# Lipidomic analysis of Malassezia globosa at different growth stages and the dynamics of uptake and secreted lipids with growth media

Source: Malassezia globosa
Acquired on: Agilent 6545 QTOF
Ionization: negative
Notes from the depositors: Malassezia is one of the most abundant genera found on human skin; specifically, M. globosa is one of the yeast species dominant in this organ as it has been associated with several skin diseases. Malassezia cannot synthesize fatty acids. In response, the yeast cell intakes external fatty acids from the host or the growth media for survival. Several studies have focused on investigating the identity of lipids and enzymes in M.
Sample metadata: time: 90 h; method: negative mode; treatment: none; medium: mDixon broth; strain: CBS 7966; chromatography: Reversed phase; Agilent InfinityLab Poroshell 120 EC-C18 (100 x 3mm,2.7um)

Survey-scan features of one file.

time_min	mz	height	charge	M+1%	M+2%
27.66	119.025	9.4e2	-	-	-
27.68	181.011	1.2e3	-	-	-
27.68	116.934	1.1e3	-	-	-
27.71	116.026	1.2e3	-	-	-
27.71	284.269	1.4e3	-	-	-
27.72	339.328	9.9e2	-	-	-
27.75	223.023	1.4e3	-	-	-
27.76	247.025	1.4e3	-	-	-
27.76	132.022	8.8e2	-	-	-
27.80	119.025	1.2e3	-	-	-
27.80	957.967	8.8e2	-	-	-
27.83	249.021	9.0e2	-	-	-
27.86	151.000	1.1e3	-	-	-
27.91	155.874	1.9e3	-	-	-
27.91	214.832	1.3e3	-	-	-
27.93	134.877	1.1e3	-	-	-
28.02	111.005	1.0e3	-	-	-
28.03	173.829	8.7e2	-	-	-
28.06	119.026	1.4e3	-	-	-
28.06	181.011	1.2e3	-	-	-
28.06	255.234	1.1e3	-	-	-
28.07	199.019	9.0e2	-	-	-
28.07	149.005	1.3e3	-	-	-
28.07	189.837	9.1e2	-	-	-
28.09	180.013	1.0e3	-	-	-
28.09	104.997	1.7e3	-	-	-
28.11	225.018	1.0e3	-	-	-
28.11	206.011	8.7e2	-	-	-
28.11	134.877	1.0e3	-	-	-
28.11	108.013	9.3e2	-	-	-
28.12	130.996	8.6e2	-	-	-
28.15	152.019	1.8e3	-	-	-
28.16	138.860	1.1e3	-	-	-
28.17	104.001	1.3e3	-	-	-
28.17	146.908	1.0e3	-	-	-
28.18	223.021	1.6e3	-	-	-
28.21	206.013	9.7e2	-	-	-
28.22	173.829	8.8e2	-	-	-
28.22	132.879	1.0e3	-	-	-
28.23	107.013	8.9e2	-	-	-
28.23	151.021	1.2e3	-	-	-
28.27	225.795	1.9e3	-	-	-
28.28	224.020	1.0e3	-	-	-
28.29	180.013	1.4e3	-	-	-
28.29	225.016	9.2e2	-	-	-
28.31	219.030	9.8e2	-	-	-
28.32	182.921	8.6e2	-	-	-
28.33	232.763	1.5e3	-	-	-
28.33	110.007	1.3e3	-	-	-
28.37	161.005	1.2e3	-	-	-
28.37	284.268	1.3e3	-	-	-
28.39	181.009	1.3e3	-	-	-
28.39	166.907	1.1e3	-	-	-
28.42	174.827	1.2e3	-	-	-
28.42	234.761	1.1e3	-	-	-
28.42	156.011	9.4e2	-	-	-
28.44	171.831	1.9e3	-	-	-
28.44	264.966	1.1e3	-	-	-
28.44	163.908	1.1e3	-	-	-
28.45	157.007	1.2e3	-	-	-
28.47	150.999	1.1e3	-	-	-
28.48	149.005	9.2e2	-	-	-
28.48	114.936	1.4e3	-	-	-
28.49	969.006	9.8e2	-	-	-
28.50	154.015	1.7e3	-	-	-
28.52	109.009	1.5e3	-	-	-
28.53	182.988	1.9e3	-	-	-
28.54	224.019	8.7e2	-	-	-
28.55	230.767	9.4e2	-	-	-
28.58	196.026	1.1e3	-	-	-
28.58	225.016	9.6e2	-	-	-
28.58	1057.865	1.1e3	-	-	-
28.58	204.016	1.0e3	-	-	-
28.59	198.022	8.6e2	-	-	-
28.60	180.924	9.4e2	-	-	-
28.61	197.023	1.1e3	-	-	-
28.62	221.024	1.4e3	-	-	-
28.63	223.029	9.9e2	-	-	-
28.64	130.017	1.5e3	-	-	-
28.65	108.012	1.1e3	-	-	-
28.65	132.879	9.9e2	-	-	-
28.67	106.041	1.0e3	-	-	-
28.73	119.025	1.4e3	-	-	-
28.74	111.004	1.5e3	-	-	-
28.74	108.012	1.2e3	-	-	-
28.75	151.021	1.1e3	-	-	-
28.75	175.023	9.0e2	-	-	-
28.75	134.877	1.1e3	-	-	-
28.77	219.031	9.1e2	-	-	-
28.77	104.997	1.8e3	-	-	-
28.79	127.897	1.0e3	-	-	-
28.80	109.009	1.4e3	-	-	-
28.80	161.004	1.3e3	-	-	-
28.80	138.860	1.1e3	-	-	-
28.81	232.763	1.1e3	-	-	-
28.82	156.010	9.6e2	-	-	-
28.83	160.008	1.1e3	-	-	-
28.83	181.010	1.0e3	-	-	-
28.83	199.018	1.0e3	-	-	-
28.84	152.019	1.7e3	-	-	-
28.85	107.025	2.0e3	-	-	-
28.89	166.908	8.9e2	-	-	-
28.90	114.936	9.7e2	-	-	-
28.90	230.767	9.4e2	-	-	-
28.91	225.016	1.0e3	-	-	-
28.92	206.013	9.3e2	-	-	-
28.92	146.961	8.9e2	-	-	-
28.94	180.013	8.9e2	-	-	-
28.95	203.017	8.9e2	-	-	-
28.96	255.234	1.1e3	-	-	-
28.98	155.011	1.6e3	-	-	-
29.01	134.877	1.1e3	-	-	-
29.01	108.012	1.0e3	-	-	-
29.04	148.007	9.0e2	-	-	-
29.05	221.025	1.7e3	-	-	-
29.05	339.329	9.3e2	-	-	-
29.07	157.872	1.3e3	-	-	-
29.08	175.023	8.9e2	-	-	-
29.08	219.029	8.8e2	-	-	-
29.08	138.859	1.0e3	-	-	-
29.09	134.877	1.2e3	-	-	-
29.10	132.021	1.0e3	-	-	-
29.12	205.014	1.4e3	-	-	-
29.13	182.988	1.6e3	-	-	-
29.16	149.005	9.3e2	-	-	-
29.16	161.004	1.4e3	-	-	-
29.18	181.010	1.2e3	-	-	-
29.18	148.008	9.9e2	-	-	-
29.19	109.008	1.5e3	-	-	-
29.19	176.020	1.4e3	-	-	-
29.19	104.001	1.1e3	-	-	-
29.19	168.836	2.0e3	-	-	-
29.21	284.268	1.1e3	-	-	-
29.23	107.025	1.4e3	-	-	-
29.30	146.962	1.3e3	-	-	-
29.31	109.041	1.6e3	-	-	-
29.32	134.877	9.2e2	-	-	-
29.33	220.027	1.1e3	-	-	-
29.36	132.879	9.8e2	-	-	-
29.37	134.877	1.0e3	-	-	-
29.37	202.019	8.6e2	-	-	-
29.39	180.014	9.3e2	-	-	-
29.40	154.015	1.2e3	-	-	-
29.41	174.956	1.3e3	-	-	-
29.43	155.012	1.6e3	-	-	-
29.43	203.017	1.3e3	-	-	-
29.43	104.001	9.9e2	-	-	-
29.43	109.041	1.6e3	-	-	-
29.44	182.920	1.4e3	-	-	-
29.44	148.008	9.1e2	-	-	-
29.45	223.020	1.1e3	-	-	-
29.45	160.008	1.1e3	-	-	-
29.46	106.041	1.1e3	-	-	-
29.50	134.877	1.0e3	-	-	-
29.50	255.234	1.1e3	-	-	-
29.51	207.009	1.0e3	-	-	-
29.54	103.002	9.7e2	-	-	-
29.55	151.021	1.1e3	-	-	-
29.56	249.019	9.2e2	-	-	-
29.57	181.010	1.0e3	-	-	-
29.57	132.879	8.9e2	-	-	-
29.58	197.808	9.3e2	-	-	-
29.59	176.020	1.6e3	-	-	-
29.59	121.041	9.0e2	-	-	-
29.59	339.328	8.6e2	-	-	-
29.60	165.041	9.0e2	-	-	-
29.61	163.908	9.9e2	-	-	-
29.64	154.015	1.2e3	-	-	-
29.66	134.876	9.0e2	-	-	-
29.67	204.017	1.5e3	-	-	-
29.71	104.997	1.3e3	-	-	-
29.72	107.025	1.5e3	-	-	-
29.75	104.002	9.0e2	-	-	-
29.75	109.041	2.0e3	-	-	-
29.77	225.796	1.7e3	-	-	-
29.79	180.923	9.6e2	-	-	-
29.79	108.012	9.5e2	-	-	-
29.81	181.010	8.9e2	-	-	-
29.81	146.908	8.6e2	-	-	-
29.83	174.829	1.1e3	-	-	-
29.83	157.016	1.1e3	-	-	-
29.83	232.763	1.0e3	-	-	-
29.84	132.880	9.7e2	-	-	-
29.85	969.006	1.1e3	-	-	-
29.85	113.004	8.7e2	-	-	-
29.86	119.026	1.1e3	-	-	-
29.89	106.041	8.6e2	-	-	-
29.89	182.922	9.3e2	-	-	-
29.90	203.017	1.2e3	-	-	-
29.92	175.022	9.3e2	-	-	-
29.95	138.860	1.1e3	-	-	-
29.96	119.025	1.6e3	-	-	-
29.99	134.877	9.2e2	-	-	-
30.01	116.026	1.6e3	-	-	-
30.01	339.329	9.0e2	-	-	-
30.02	132.879	8.6e2	-	-	-
30.06	983.992	8.9e2	-	-	-
30.08	166.908	9.3e2	-	-	-
30.10	152.019	1.2e3	-	-	-
30.12	203.017	1.3e3	-	-	-
